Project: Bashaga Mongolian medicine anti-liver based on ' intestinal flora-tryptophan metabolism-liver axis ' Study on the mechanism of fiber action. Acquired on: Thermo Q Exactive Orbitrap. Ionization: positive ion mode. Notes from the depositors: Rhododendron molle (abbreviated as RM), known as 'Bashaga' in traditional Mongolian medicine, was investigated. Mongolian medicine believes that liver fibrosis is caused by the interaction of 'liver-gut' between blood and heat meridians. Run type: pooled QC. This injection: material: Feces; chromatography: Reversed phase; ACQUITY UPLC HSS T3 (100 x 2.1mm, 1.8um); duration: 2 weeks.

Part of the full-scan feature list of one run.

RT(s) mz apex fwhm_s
112 142.991 2.3e5 29
112 295.871 2.2e5 12
112 377.017 2.2e5 12
112 304.892 2.1e5 10
112 235.870 2.1e5 10
112 156.966 2.1e5 36
112 248.901 2.1e5 17
112 254.889 2.0e5 21
112 113.960 1.9e5 21
112 275.889 1.8e5 21
112 242.892 1.8e5 23
112 178.960 1.8e5 23
112 176.985 1.8e5 10
112 363.790 1.7e5 15
112 113.968 1.7e5 15
112 146.938 1.7e5 16
112 164.948 1.7e5 17
112 114.949 1.7e5 25
112 381.801 1.6e5 10
112 231.899 1.6e5 17
112 147.952 1.6e5 18
112 167.967 1.6e5 15
112 165.963 1.5e5 21
112 274.901 1.5e5 17
112 117.946 1.5e5 15
112 129.959 1.5e5 21
112 201.865 1.5e5 19
112 277.860 1.5e5 21
117 140.082 3.4e5 11
117 233.063 1.9e5 9
117 299.126 1.8e5 45
117 106.050 1.7e5 17
117 311.006 1.7e5 21
119 218.011 9.0e5 16
119 219.098 6.5e5 13
119 188.103 4.5e5 9
119 172.108 3.8e5 13
119 153.956 2.8e5 25
119 116.967 2.5e5 14
119 172.061 2.5e5 38
119 402.198 2.4e5 19
119 347.095 2.1e5 12
121 174.076 1.8e6 23
121 162.076 1.0e6 18
121 224.140 5.9e5 21
121 316.103 4.5e5 23
121 334.113 3.5e5 17
121 130.050 2.9e5 27
121 379.121 2.3e5 29
121 208.118 2.3e5 25
121 148.043 1.9e5 11
121 102.971 1.8e5 27
123 352.124 3.7e5 25
123 166.050 2.6e5 19
123 274.187 2.3e5 15
123 246.061 1.7e5 13
123 164.034 1.7e5 34
125 143.959 1.9e6 12
125 173.092 1.3e6 10
125 169.990 1.2e6 8
125 162.113 1.1e6 13
125 279.016 8.8e5 8
125 241.975 8.0e5 10
125 246.145 3.4e5 13
125 129.979 3.0e5 29
125 126.092 2.7e5 12
125 204.980 2.7e5 23
125 148.039 2.7e5 47
125 308.900 2.4e5 38
125 259.985 2.4e5 8
125 142.956 2.3e5 45
125 201.972 2.2e5 36
125 241.118 1.9e5 15
125 272.113 1.6e5 10
125 221.963 1.6e5 42
127 146.118 2.3e6 8
127 137.059 1.7e6 8
127 266.160 1.6e6 10
127 158.118 1.5e6 8
127 189.124 1.4e6 10
127 219.134 1.4e6 8
127 204.123 1.4e6 10
127 152.071 1.3e6 10
127 154.086 1.2e6 8
127 146.154 1.2e6 8
127 230.114 1.2e6 10
127 144.102 1.2e6 10
127 209.056 1.1e6 9
127 195.113 1.1e6 10
127 245.077 1.1e6 6
127 217.130 1.1e6 8
127 203.103 9.5e5 8
127 280.139 9.4e5 15
127 192.160 9.2e5 9
127 104.071 9.2e5 6
127 231.170 9.2e5 8
127 128.071 9.1e5 19
127 115.051 9.1e5 8
127 218.139 8.8e5 12
127 160.097 8.2e5 10
127 154.050 8.2e5 8
127 216.207 8.2e5 10
127 315.155 7.7e5 12
127 285.145 7.6e5 12
127 220.118 7.3e5 12
127 233.113 7.2e5 10
127 262.129 7.2e5 12
127 146.093 6.9e5 8
127 258.109 6.9e5 19
127 288.144 6.3e5 19
127 204.044 6.2e5 13
127 234.134 6.1e5 12
127 244.093 6.1e5 10
127 222.088 6.0e5 10
127 206.103 6.0e5 19
127 157.097 5.8e5 8
127 201.124 5.7e5 10
127 216.123 5.6e5 17
127 250.129 5.3e5 10
127 196.061 4.8e5 10
127 182.081 4.7e5 10
127 387.176 4.5e5 8
127 336.165 4.3e5 12
127 203.114 4.3e5 12
127 232.118 4.1e5 15
127 389.192 4.1e5 10
127 289.140 4.1e5 15
127 159.113 4.0e5 8
127 150.078 3.9e5 10
127 322.150 3.9e5 19
127 155.045 3.8e5 9
127 306.154 3.8e5 12
127 210.076 3.8e5 10
127 155.034 3.7e5 10
127 247.093 3.7e5 9
127 241.130 3.5e5 11
127 248.149 3.5e5 15
127 301.151 3.4e5 12
127 296.099 3.3e5 11
127 236.149 3.1e5 12
127 179.045 3.1e5 9
127 305.134 3.1e5 12
127 199.119 3.0e5 10
127 213.124 2.9e5 13
127 195.077 2.9e5 6
127 201.087 2.8e5 12
127 180.077 2.7e5 6
127 259.129 2.7e5 15
127 192.123 2.6e5 12
127 153.054 2.6e5 12
127 320.145 2.6e5 15
127 605.101 2.5e5 10
127 153.102 2.4e5 8
127 156.077 2.2e5 15
127 273.145 2.2e5 11
127 239.139 2.2e5 12
127 202.988 2.1e5 17
127 207.966 2.0e5 15
127 275.124 1.9e5 15
127 128.082 1.9e5 6
127 209.129 1.6e5 17
127 230.102 1.6e5 17
127 191.045 1.5e5 8
129 184.965 1.9e6 9
129 230.970 1.8e6 9
129 225.991 1.6e6 9
129 202.975 1.3e6 9
129 156.102 9.7e5 12
129 207.981 5.2e5 11
129 229.962 4.7e5 11
129 253.986 4.1e5 9
129 215.103 2.7e5 10
129 353.207 2.3e5 9
129 187.003 2.1e5 17
129 125.071 1.9e5 17
129 249.006 1.8e5 15
129 263.160 1.8e5 9
129 200.092 1.8e5 19
129 158.093 1.7e5 9
129 271.129 1.6e5 12
131 104.053 2.5e6 9
131 277.140 1.2e6 15
131 154.061 8.4e5 9
131 168.113 7.5e5 11
131 115.964 2.9e5 11
131 283.140 2.8e5 13
131 292.150 2.0e5 11
131 134.045 2.0e5 13
131 189.160 1.9e5 11
131 298.104 1.8e5 9
131 170.118 1.6e5 17
131 359.182 1.5e5 15
131 260.149 1.5e5 10
133 336.155 1.4e6 17
133 150.056 1.0e6 15
133 188.128 8.8e5 36
133 102.056 3.3e5 17
133 125.037 3.0e5 9
133 249.983 2.8e5 11
133 190.119 2.4e5 15
